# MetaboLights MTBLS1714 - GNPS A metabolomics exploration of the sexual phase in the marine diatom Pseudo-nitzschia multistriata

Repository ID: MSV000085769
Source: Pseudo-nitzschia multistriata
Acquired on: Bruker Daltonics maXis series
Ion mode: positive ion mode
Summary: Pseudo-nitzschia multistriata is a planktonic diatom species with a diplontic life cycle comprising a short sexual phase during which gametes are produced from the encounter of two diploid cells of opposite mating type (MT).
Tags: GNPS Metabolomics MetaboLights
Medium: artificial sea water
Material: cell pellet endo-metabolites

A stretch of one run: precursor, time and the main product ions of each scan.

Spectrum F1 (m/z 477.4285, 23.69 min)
pico 477.428 intens. 1000

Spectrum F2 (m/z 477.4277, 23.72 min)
pico 477.428 intens. 1000
pico 475.410 intens. 16

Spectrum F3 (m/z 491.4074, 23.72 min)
pico 491.407 intens. 1000
pico 489.429 intens. 52

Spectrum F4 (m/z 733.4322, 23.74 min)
pico 733.433 intens. 1000
pico 445.202 intens. 204
pico 446.208 intens. 162
pico 460.225 intens. 157
pico 433.239 intens. 147
pico 431.186 intens. 129
pico 461.233 intens. 114
pico 447.218 intens. 93
pico 417.208 intens. 83
pico 432.192 intens. 81
pico 459.218 intens. 65
pico 431.224 intens. 59
pico 434.245 intens. 53
pico 505.222 intens. 51

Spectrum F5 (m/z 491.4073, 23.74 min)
pico 491.407 intens. 1000

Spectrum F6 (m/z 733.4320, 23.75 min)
pico 733.433 intens. 1000
pico 445.203 intens. 173
pico 460.225 intens. 144
pico 433.238 intens. 143
pico 431.188 intens. 135
pico 446.209 intens. 113
pico 461.233 intens. 108
pico 447.218 intens. 101
pico 432.192 intens. 91
pico 459.218 intens. 85
pico 419.221 intens. 63
pico 505.223 intens. 60
pico 417.206 intens. 59
pico 434.246 intens. 48

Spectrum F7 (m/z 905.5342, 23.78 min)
pico 627.236 intens. 1000
pico 628.239 intens. 411
pico 629.236 intens. 348
pico 494.185 intens. 205
pico 567.216 intens. 195
pico 493.180 intens. 191
pico 479.163 intens. 185
pico 905.531 intens. 171
pico 495.192 intens. 141
pico 459.217 intens. 137
pico 568.219 intens. 101
pico 626.229 intens. 97
pico 480.168 intens. 88
pico 630.238 intens. 86

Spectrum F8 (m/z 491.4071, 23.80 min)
pico 491.407 intens. 1000
pico 489.427 intens. 13

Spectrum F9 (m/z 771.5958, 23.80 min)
pico 771.595 intens. 1000
pico 226.951 intens. 192
pico 90.976 intens. 89
pico 362.927 intens. 84
pico 769.628 intens. 49

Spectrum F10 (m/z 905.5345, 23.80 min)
pico 627.236 intens. 1000
pico 628.239 intens. 398
pico 629.234 intens. 354
pico 494.186 intens. 208
pico 567.215 intens. 188
pico 479.163 intens. 165
pico 495.191 intens. 165
pico 493.179 intens. 162
pico 905.532 intens. 151
pico 459.218 intens. 137
pico 626.228 intens. 130
pico 480.169 intens. 108
pico 460.223 intens. 93
pico 630.237 intens. 89

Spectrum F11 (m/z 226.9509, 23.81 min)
pico 90.977 intens. 1000
pico 162.993 intens. 109
pico 172.989 intens. 101
pico 164.991 intens. 49

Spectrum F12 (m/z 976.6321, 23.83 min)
pico 976.629 intens. 1000
pico 460.225 intens. 452
pico 698.332 intens. 344
pico 591.259 intens. 217
pico 461.231 intens. 214
pico 699.337 intens. 202
pico 445.202 intens. 190
pico 505.223 intens. 158
pico 697.322 intens. 148
pico 592.263 intens. 107
pico 434.244 intens. 97
pico 459.219 intens. 97
pico 457.237 intens. 89
pico 446.207 intens. 88

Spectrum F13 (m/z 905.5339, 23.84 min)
pico 627.237 intens. 1000
pico 628.240 intens. 423
pico 629.234 intens. 396
pico 494.188 intens. 259
pico 905.534 intens. 219
pico 479.164 intens. 219
pico 567.216 intens. 215
pico 459.217 intens. 195
pico 493.180 intens. 190
pico 495.190 intens. 177
pico 480.168 intens. 127
pico 630.236 intens. 112
pico 460.224 intens. 103
pico 626.228 intens. 103

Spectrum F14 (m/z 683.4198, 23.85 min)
pico 683.419 intens. 1000
pico 683.561 intens. 51

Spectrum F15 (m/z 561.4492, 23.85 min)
pico 561.448 intens. 1000
pico 559.505 intens. 106
pico 559.470 intens. 72
pico 559.381 intens. 50

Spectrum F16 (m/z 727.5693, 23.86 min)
pico 727.569 intens. 1000
pico 684.422 intens. 236
pico 685.427 intens. 114
pico 725.602 intens. 29

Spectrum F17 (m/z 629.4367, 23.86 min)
pico 561.448 intens. 1000
pico 562.451 intens. 361
pico 90.976 intens. 140
pico 627.530 intens. 66
pico 563.457 intens. 63

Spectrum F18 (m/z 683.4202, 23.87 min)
pico 683.419 intens. 1000
pico 683.549 intens. 11

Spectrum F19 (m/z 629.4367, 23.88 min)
pico 561.449 intens. 1000
pico 562.452 intens. 384
pico 90.977 intens. 110
pico 563.457 intens. 73

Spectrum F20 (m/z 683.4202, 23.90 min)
pico 683.420 intens. 1000
pico 683.542 intens. 14

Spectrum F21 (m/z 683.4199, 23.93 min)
pico 683.420 intens. 1000
pico 683.544 intens. 31

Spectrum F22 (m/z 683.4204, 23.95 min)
pico 683.419 intens. 1000
pico 636.450 intens. 8

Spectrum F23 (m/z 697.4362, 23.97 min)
pico 697.434 intens. 1000
pico 561.449 intens. 230

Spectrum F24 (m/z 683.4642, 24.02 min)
pico 636.451 intens. 1000
pico 595.375 intens. 545
pico 637.453 intens. 444
pico 596.378 intens. 202
pico 621.427 intens. 149
pico 638.457 intens. 99
pico 622.431 intens. 74
pico 432.300 intens. 51
pico 597.381 intens. 51

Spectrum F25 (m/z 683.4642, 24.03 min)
pico 636.451 intens. 1000
pico 595.374 intens. 531
pico 637.454 intens. 463
pico 596.378 intens. 223
pico 621.427 intens. 140
pico 638.458 intens. 124
pico 432.300 intens. 82
pico 622.432 intens. 74
pico 597.383 intens. 47

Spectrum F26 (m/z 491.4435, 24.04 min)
pico 491.443 intens. 1000
pico 489.429 intens. 111
pico 235.168 intens. 48

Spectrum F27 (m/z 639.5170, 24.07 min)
pico 639.516 intens. 1000

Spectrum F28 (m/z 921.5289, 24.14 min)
pico 625.222 intens. 1000
pico 643.232 intens. 572
pico 626.224 intens. 417
pico 627.220 intens. 415
pico 501.228 intens. 291
pico 645.230 intens. 215
pico 644.234 intens. 208
pico 921.530 intens. 201
pico 487.213 intens. 162
pico 473.196 intens. 150
pico 486.204 intens. 137
pico 502.232 intens. 124
pico 474.203 intens. 121
pico 459.181 intens. 116

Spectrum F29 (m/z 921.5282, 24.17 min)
pico 625.221 intens. 1000
pico 643.232 intens. 580
pico 626.224 intens. 397
pico 627.220 intens. 328
pico 921.528 intens. 262
pico 644.233 intens. 240
pico 645.229 intens. 201
pico 501.228 intens. 171
pico 487.211 intens. 157
pico 473.197 intens. 115
pico 474.204 intens. 114
pico 459.180 intens. 103
pico 903.517 intens. 102
pico 628.224 intens. 99

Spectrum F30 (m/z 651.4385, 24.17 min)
pico 651.438 intens. 1000
pico 649.448 intens. 20
pico 523.283 intens. 16

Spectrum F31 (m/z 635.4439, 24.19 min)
pico 635.445 intens. 1000
pico 605.397 intens. 121
pico 606.399 intens. 58
pico 243.136 intens. 43
pico 226.952 intens. 23
pico 228.112 intens. 21
pico 620.420 intens. 15
pico 244.140 intens. 11
pico 607.404 intens. 11
pico 575.350 intens. 9
pico 577.364 intens. 8
pico 633.454 intens. 8
pico 547.320 intens. 7
pico 377.283 intens. 7

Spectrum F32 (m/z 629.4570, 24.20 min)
pico 611.447 intens. 1000
pico 612.450 intens. 513
pico 555.384 intens. 202
pico 499.321 intens. 107
pico 527.389 intens. 107
pico 583.453 intens. 95
pico 573.394 intens. 83
pico 613.453 intens. 83
pico 471.327 intens. 82
pico 517.330 intens. 66
pico 556.386 intens. 60
pico 443.259 intens. 54
pico 485.306 intens. 51
pico 629.458 intens. 47

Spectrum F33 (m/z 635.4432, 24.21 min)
pico 635.444 intens. 1000
pico 605.396 intens. 131
pico 243.136 intens. 58
pico 606.401 intens. 57
pico 228.112 intens. 21
pico 577.365 intens. 12
pico 620.419 intens. 12
pico 607.403 intens. 12
pico 226.952 intens. 9
pico 244.140 intens. 9
pico 575.350 intens. 8
pico 563.351 intens. 8
pico 579.380 intens. 8
pico 578.371 intens. 7

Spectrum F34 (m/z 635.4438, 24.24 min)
pico 635.443 intens. 1000
pico 605.396 intens. 133
pico 606.400 intens. 51
pico 243.136 intens. 50
pico 228.112 intens. 23
pico 577.365 intens. 12
pico 607.403 intens. 12
pico 620.420 intens. 11
pico 244.139 intens. 9
pico 579.380 intens. 9
pico 578.371 intens. 9
pico 563.349 intens. 9
pico 377.284 intens. 9
pico 575.349 intens. 6

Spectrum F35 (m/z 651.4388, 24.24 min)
pico 651.438 intens. 1000
pico 523.281 intens. 20
pico 538.304 intens. 11
pico 537.298 intens. 10
pico 524.283 intens. 8
pico 539.310 intens. 5

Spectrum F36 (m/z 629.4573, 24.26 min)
pico 611.446 intens. 1000
pico 612.449 intens. 386
pico 555.384 intens. 171
pico 499.321 intens. 116
pico 527.388 intens. 112
pico 583.452 intens. 98
pico 613.452 intens. 94
pico 471.325 intens. 91
pico 556.386 intens. 82
pico 528.390 intens. 56
pico 443.257 intens. 55
pico 500.325 intens. 52
pico 627.529 intens. 47
pico 275.070 intens. 47

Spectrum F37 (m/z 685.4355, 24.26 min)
pico 685.436 intens. 1000

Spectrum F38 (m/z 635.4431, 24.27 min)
pico 635.443 intens. 1000
pico 605.396 intens. 136
pico 606.399 intens. 57
pico 243.136 intens. 56
pico 228.113 intens. 21
pico 577.365 intens. 13
pico 620.420 intens. 12
pico 607.403 intens. 11
pico 575.349 intens. 10
pico 563.348 intens. 9
pico 579.381 intens. 8
pico 578.371 intens. 8
pico 226.953 intens. 8
pico 377.285 intens. 8

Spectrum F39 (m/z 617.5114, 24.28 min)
pico 617.512 intens. 1000
pico 321.241 intens. 201
pico 322.245 intens. 31
pico 615.531 intens. 19

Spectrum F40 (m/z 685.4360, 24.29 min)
pico 685.435 intens. 1000
pico 685.795 intens. 9

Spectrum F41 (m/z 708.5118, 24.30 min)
pico 327.078 intens. 1000
pico 607.391 intens. 749
pico 663.452 intens. 728
pico 551.327 intens. 361
pico 608.394 intens. 337
pico 664.457 intens. 281
pico 383.140 intens. 220
pico 328.082 intens. 215
pico 251.047 intens. 209
pico 495.266 intens. 124
pico 552.331 intens. 117
pico 665.461 intens. 97
pico 439.203 intens. 67
pico 384.144 intens. 58

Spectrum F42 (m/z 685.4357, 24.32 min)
pico 685.435 intens. 1000
pico 685.794 intens. 10

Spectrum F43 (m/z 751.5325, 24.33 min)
pico 751.533 intens. 1000
pico 685.435 intens. 930
pico 686.439 intens. 344
pico 88.112 intens. 56
pico 495.292 intens. 43
pico 687.442 intens. 39

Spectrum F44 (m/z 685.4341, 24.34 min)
pico 685.435 intens. 1000
pico 685.794 intens. 9

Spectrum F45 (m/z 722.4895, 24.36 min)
pico 685.436 intens. 1000
pico 327.078 intens. 151
pico 607.391 intens. 106
pico 663.453 intens. 85
pico 551.328 intens. 68
pico 608.394 intens. 45
pico 664.457 intens. 40

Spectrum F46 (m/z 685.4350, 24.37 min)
pico 685.436 intens. 1000
pico 685.799 intens. 8

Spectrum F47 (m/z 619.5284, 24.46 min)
pico 619.527 intens. 1000
pico 323.256 intens. 165
pico 617.546 intens. 44
pico 324.259 intens. 31
pico 153.052 intens. 27

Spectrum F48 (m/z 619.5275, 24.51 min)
pico 619.528 intens. 1000
pico 323.257 intens. 147
pico 324.259 intens. 34
pico 617.550 intens. 23

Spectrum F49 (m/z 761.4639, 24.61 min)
pico 761.463 intens. 1000
pico 445.202 intens. 142
pico 460.225 intens. 135
pico 446.208 intens. 126
pico 431.186 intens. 112
pico 461.231 intens. 111
pico 433.238 intens. 105
pico 447.216 intens. 103
pico 459.218 intens. 68
pico 505.222 intens. 63
pico 419.221 intens. 52
pico 432.191 intens. 51
pico 417.205 intens. 49
pico 701.443 intens. 39

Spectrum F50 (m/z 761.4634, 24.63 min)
pico 761.464 intens. 1000
pico 445.202 intens. 180
pico 460.224 intens. 172
pico 433.239 intens. 151
pico 461.232 intens. 146
pico 446.210 intens. 124
pico 431.187 intens. 123
pico 447.217 intens. 103
pico 459.219 intens. 86
pico 432.192 intens. 66
pico 505.224 intens. 62
pico 434.244 intens. 62
pico 417.207 intens. 61
pico 419.222 intens. 53

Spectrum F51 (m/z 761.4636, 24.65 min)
pico 761.464 intens. 1000
pico 445.202 intens. 178
pico 460.225 intens. 147
pico 461.232 intens. 141
pico 433.239 intens. 135
pico 431.187 intens. 135
pico 446.208 intens. 133
pico 447.217 intens. 95
pico 459.218 intens. 87
pico 432.192 intens. 73
pico 505.223 intens. 62
pico 417.207 intens. 60
pico 434.243 intens. 56
pico 419.222 intens. 52

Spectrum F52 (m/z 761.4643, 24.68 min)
pico 761.464 intens. 1000
pico 445.203 intens. 163
pico 460.225 intens. 153
pico 461.232 intens. 133
pico 433.239 intens. 125
pico 431.187 intens. 118
pico 446.208 intens. 107
pico 447.217 intens. 92
pico 459.218 intens. 85
pico 432.192 intens. 64
pico 505.224 intens. 52
pico 417.208 intens. 51
pico 434.243 intens. 51
pico 419.223 intens. 46

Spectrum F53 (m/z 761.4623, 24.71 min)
pico 761.464 intens. 1000
pico 445.202 intens. 192
pico 460.225 intens. 169
pico 461.232 intens. 157
pico 433.239 intens. 143
pico 431.187 intens. 140
pico 446.209 intens. 134
pico 447.217 intens. 103
pico 459.218 intens. 96
pico 432.192 intens. 75
pico 417.207 intens. 66
pico 505.223 intens. 63
pico 434.244 intens. 60
pico 419.222 intens. 53

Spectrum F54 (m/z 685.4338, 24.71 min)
pico 685.435 intens. 1000
pico 683.595 intens. 17

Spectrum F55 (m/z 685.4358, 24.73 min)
pico 685.435 intens. 1000
pico 683.592 intens. 9

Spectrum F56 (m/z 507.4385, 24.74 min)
pico 507.438 intens. 1000
pico 505.459 intens. 56

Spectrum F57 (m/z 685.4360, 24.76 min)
pico 685.435 intens. 1000
pico 683.591 intens. 9

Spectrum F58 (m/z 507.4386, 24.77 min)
pico 507.438 intens. 1000
pico 505.459 intens. 32

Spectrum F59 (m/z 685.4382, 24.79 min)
pico 685.435 intens. 1000
pico 683.594 intens. 13

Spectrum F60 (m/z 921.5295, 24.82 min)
pico 625.221 intens. 1000
pico 627.220 intens. 358
pico 643.231 intens. 342
pico 626.224 intens. 330
pico 644.233 intens. 166
pico 903.518 intens. 151
pico 537.204 intens. 128
pico 645.229 intens. 126
pico 628.221 intens. 89
pico 522.180 intens. 86
pico 483.218 intens. 82
pico 642.224 intens. 69
pico 523.189 intens. 68
pico 905.519 intens. 67

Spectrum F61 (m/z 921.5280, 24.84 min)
pico 625.221 intens. 1000
pico 627.219 intens. 324
pico 643.231 intens. 324
pico 626.224 intens. 317
pico 644.232 intens. 149
pico 903.518 intens. 122
pico 537.206 intens. 121
pico 645.228 intens. 111
pico 642.224 intens. 89
pico 904.523 intens. 85
pico 905.521 intens. 68
pico 628.219 intens. 67
pico 921.531 intens. 56
pico 522.179 intens. 55

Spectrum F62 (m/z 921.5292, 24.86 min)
pico 625.220 intens. 1000
pico 626.224 intens. 383
pico 643.230 intens. 330
pico 627.219 intens. 315
pico 537.203 intens. 211
pico 903.517 intens. 163
pico 644.233 intens. 158
pico 645.228 intens. 150
pico 628.221 intens. 91
pico 904.519 intens. 89
pico 642.221 intens. 87
pico 538.207 intens. 85
pico 523.188 intens. 83
pico 522.178 intens. 82

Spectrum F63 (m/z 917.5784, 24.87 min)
pico 625.221 intens. 1000
pico 917.579 intens. 539
pico 621.271 intens. 516
pico 643.231 intens. 327
pico 639.281 intens. 326
pico 899.567 intens. 271
pico 903.518 intens. 201
pico 622.274 intens. 188
pico 900.571 intens. 188
pico 537.205 intens. 143
pico 640.285 intens. 104
pico 458.210 intens. 101
pico 626.225 intens. 99
pico 491.205 intens. 86

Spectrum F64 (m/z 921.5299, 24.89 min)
pico 625.222 intens. 1000
pico 626.224 intens. 334
pico 627.220 intens. 319
pico 643.232 intens. 291
pico 903.519 intens. 174
pico 537.205 intens. 151
pico 644.235 intens. 131
pico 645.230 intens. 109
pico 904.523 intens. 98
pico 628.223 intens. 90
pico 522.180 intens. 89
pico 523.188 intens. 72
pico 905.519 intens. 71
pico 538.208 intens. 69

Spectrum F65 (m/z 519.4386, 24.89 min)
pico 519.438 intens. 1000
pico 517.372 intens. 161
pico 517.461 intens. 53

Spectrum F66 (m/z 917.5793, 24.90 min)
pico 625.221 intens. 1000
pico 917.578 intens. 411
pico 643.232 intens. 337
pico 621.270 intens. 304
pico 639.280 intens. 229
pico 899.566 intens. 167
pico 903.519 intens. 142
pico 622.275 intens. 136
pico 900.569 intens. 95
pico 487.211 intens. 94
pico 475.211 intens. 93
pico 522.180 intens. 93
pico 537.205 intens. 92
pico 640.283 intens. 92

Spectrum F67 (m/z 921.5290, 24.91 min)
pico 625.221 intens. 1000
pico 643.232 intens. 401
pico 626.225 intens. 383
pico 627.220 intens. 347
pico 537.205 intens. 159
pico 645.231 intens. 147
pico 903.519 intens. 147
pico 644.235 intens. 141
pico 628.222 intens. 103
pico 904.522 intens. 101
pico 905.520 intens. 82
pico 642.224 intens. 77
pico 522.181 intens. 68
pico 493.178 intens. 62

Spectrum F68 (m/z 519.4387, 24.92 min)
pico 519.439 intens. 1000
pico 517.371 intens. 78

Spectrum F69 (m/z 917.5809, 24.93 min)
pico 625.221 intens. 1000
pico 643.231 intens. 308
pico 917.576 intens. 295
pico 621.271 intens. 243
pico 903.518 intens. 162
pico 639.281 intens. 142
pico 537.206 intens. 134
pico 899.568 intens. 128
pico 622.275 intens. 121
pico 900.571 intens. 110
pico 626.226 intens. 110
pico 487.213 intens. 92
pico 458.211 intens. 89
pico 642.221 intens. 81

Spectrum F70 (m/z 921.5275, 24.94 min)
pico 625.222 intens. 1000
pico 626.226 intens. 410
pico 627.221 intens. 374
pico 643.233 intens. 362
pico 644.235 intens. 143
pico 903.519 intens. 143
pico 537.206 intens. 142
pico 645.233 intens. 117
pico 628.222 intens. 112
pico 904.522 intens. 85
pico 905.520 intens. 68
pico 642.225 intens. 62
pico 921.531 intens. 58
pico 522.181 intens. 55

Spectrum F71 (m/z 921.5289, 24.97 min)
pico 625.221 intens. 1000
pico 626.224 intens. 373
pico 643.231 intens. 368
pico 627.220 intens. 327
pico 644.234 intens. 157
pico 903.518 intens. 140
pico 645.231 intens. 116
pico 537.205 intens. 109
pico 628.222 intens. 95
pico 904.520 intens. 93
pico 522.180 intens. 70
pico 905.518 intens. 65
pico 921.528 intens. 59
pico 642.223 intens. 56

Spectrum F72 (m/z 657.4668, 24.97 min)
pico 589.479 intens. 1000
pico 590.483 intens. 432
pico 90.976 intens. 126
pico 591.487 intens. 68
pico 655.564 intens. 54

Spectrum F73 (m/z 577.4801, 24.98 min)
pico 577.480 intens. 1000
pico 575.414 intens. 302

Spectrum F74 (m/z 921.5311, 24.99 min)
pico 625.221 intens. 1000
pico 626.225 intens. 380
pico 643.231 intens. 353
pico 627.220 intens. 351
pico 903.518 intens. 154
pico 644.234 intens. 151
pico 537.205 intens. 147
pico 645.231 intens. 128
pico 628.222 intens. 96
pico 904.521 intens. 86
pico 921.530 intens. 77
pico 522.181 intens. 71
pico 905.520 intens. 66
pico 523.188 intens. 57

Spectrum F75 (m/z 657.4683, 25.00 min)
pico 589.480 intens. 1000
pico 590.484 intens. 389
pico 90.977 intens. 96
pico 591.486 intens. 67
pico 655.563 intens. 59

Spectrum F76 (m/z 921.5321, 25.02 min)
pico 625.221 intens. 1000
pico 626.224 intens. 356
pico 643.231 intens. 343
pico 627.220 intens. 326
pico 903.519 intens. 153
pico 537.205 intens. 147
pico 644.234 intens. 134
pico 645.231 intens. 120
pico 904.523 intens. 115
pico 628.222 intens. 88
pico 905.520 intens. 70
pico 921.531 intens. 70
pico 522.180 intens. 65
pico 493.179 intens. 61

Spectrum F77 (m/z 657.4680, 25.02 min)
pico 589.479 intens. 1000
pico 590.483 intens. 363
pico 90.977 intens. 113
pico 591.487 intens. 75

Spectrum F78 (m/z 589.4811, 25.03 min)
pico 589.479 intens. 1000
pico 587.537 intens. 64

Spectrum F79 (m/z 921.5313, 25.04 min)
pico 625.221 intens. 1000
pico 626.224 intens. 427
pico 643.231 intens. 387
pico 627.219 intens. 332
pico 644.233 intens. 150
pico 903.517 intens. 141
pico 537.205 intens. 134
pico 645.231 intens. 117
pico 628.221 intens. 103
pico 904.521 intens. 98
pico 905.516 intens. 79
pico 523.187 intens. 70
pico 642.224 intens. 68
pico 522.179 intens. 68

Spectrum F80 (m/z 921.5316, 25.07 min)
pico 625.221 intens. 1000
pico 626.225 intens. 404
pico 643.232 intens. 367
pico 627.220 intens. 332
pico 537.205 intens. 164
pico 903.518 intens. 161
pico 644.235 intens. 150
pico 645.233 intens. 131
pico 904.522 intens. 103
pico 628.223 intens. 89
pico 522.181 intens. 82
pico 523.188 intens. 78
pico 464.175 intens. 64
pico 905.520 intens. 62

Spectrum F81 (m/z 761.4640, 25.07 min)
pico 761.463 intens. 1000
pico 460.225 intens. 213
pico 461.232 intens. 182
pico 445.202 intens. 166
pico 433.237 intens. 160
pico 701.444 intens. 127
pico 446.209 intens. 115
pico 431.187 intens. 110
pico 447.215 intens. 96
pico 432.190 intens. 86
pico 459.218 intens. 84
pico 434.244 intens. 65
pico 418.212 intens. 63
pico 431.225 intens. 55

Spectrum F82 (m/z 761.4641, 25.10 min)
pico 761.463 intens. 1000
pico 445.202 intens. 200
pico 460.224 intens. 161
pico 461.232 intens. 140
pico 433.237 intens. 124
pico 431.186 intens. 115
pico 446.208 intens. 110
pico 459.218 intens. 95
pico 447.217 intens. 89
pico 434.241 intens. 71
pico 701.440 intens. 69
pico 473.233 intens. 65
pico 432.227 intens. 55
pico 417.206 intens. 50

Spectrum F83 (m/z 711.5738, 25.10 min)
pico 711.573 intens. 1000
pico 711.627 intens. 71

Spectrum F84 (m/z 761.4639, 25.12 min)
pico 761.464 intens. 1000
pico 445.203 intens. 204
pico 460.226 intens. 194
pico 433.238 intens. 168
pico 461.232 intens. 159
pico 446.208 intens. 134
pico 431.187 intens. 126
pico 459.218 intens. 116
pico 701.443 intens. 112
pico 434.243 intens. 83
pico 447.216 intens. 71
pico 417.208 intens. 65
pico 505.224 intens. 55
pico 432.194 intens. 54

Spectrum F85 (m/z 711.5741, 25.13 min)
pico 711.575 intens. 1000
pico 636.450 intens. 41
pico 709.613 intens. 31
pico 595.373 intens. 28
pico 637.453 intens. 27

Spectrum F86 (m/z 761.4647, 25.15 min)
pico 761.464 intens. 1000
pico 445.203 intens. 204
pico 433.239 intens. 179
pico 460.226 intens. 178
pico 461.232 intens. 175
pico 431.187 intens. 150
pico 446.209 intens. 136
pico 459.218 intens. 107
pico 701.443 intens. 89
pico 447.217 intens. 84
pico 432.193 intens. 73
pico 417.208 intens. 70
pico 462.237 intens. 62
pico 434.245 intens. 61

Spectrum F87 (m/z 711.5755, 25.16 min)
pico 711.574 intens. 1000
pico 636.452 intens. 125
pico 595.376 intens. 76
pico 709.607 intens. 48
pico 637.453 intens. 42

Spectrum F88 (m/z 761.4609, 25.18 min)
pico 761.464 intens. 1000
pico 445.203 intens. 193
pico 461.232 intens. 179
pico 460.225 intens. 177
pico 433.238 intens. 154
pico 431.186 intens. 135
pico 446.209 intens. 131
pico 459.218 intens. 107
pico 447.217 intens. 100
pico 701.442 intens. 85
pico 434.242 intens. 66
pico 432.192 intens. 63
pico 417.206 intens. 61
pico 474.240 intens. 56

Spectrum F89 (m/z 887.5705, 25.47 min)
pico 887.568 intens. 1000
pico 821.663 intens. 207
pico 461.232 intens. 200
pico 460.224 intens. 191
pico 459.218 intens. 178
pico 822.665 intens. 109
pico 433.239 intens. 105
pico 447.218 intens. 102
pico 434.246 intens. 80
pico 445.201 intens. 79
pico 505.222 intens. 77
pico 446.209 intens. 75
pico 431.187 intens. 66
pico 533.254 intens. 63

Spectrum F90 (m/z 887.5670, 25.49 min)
pico 887.568 intens. 1000
pico 460.224 intens. 213
pico 459.217 intens. 186
pico 461.232 intens. 179
pico 821.659 intens. 140
pico 433.239 intens. 103
pico 445.201 intens. 93
pico 446.207 intens. 87
pico 447.217 intens. 78
pico 533.254 intens. 78
pico 505.223 intens. 72
pico 473.233 intens. 68
pico 462.236 intens. 66
pico 431.187 intens. 62

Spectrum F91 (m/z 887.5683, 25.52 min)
pico 887.568 intens. 1000
pico 460.224 intens. 206
pico 461.232 intens. 177
pico 459.217 intens. 174
pico 433.238 intens. 88
pico 505.223 intens. 87
pico 445.202 intens. 86
pico 533.254 intens. 84
pico 447.217 intens. 82
pico 431.185 intens. 73
pico 446.208 intens. 68
pico 821.664 intens. 65
pico 462.237 intens. 56
pico 473.233 intens. 52
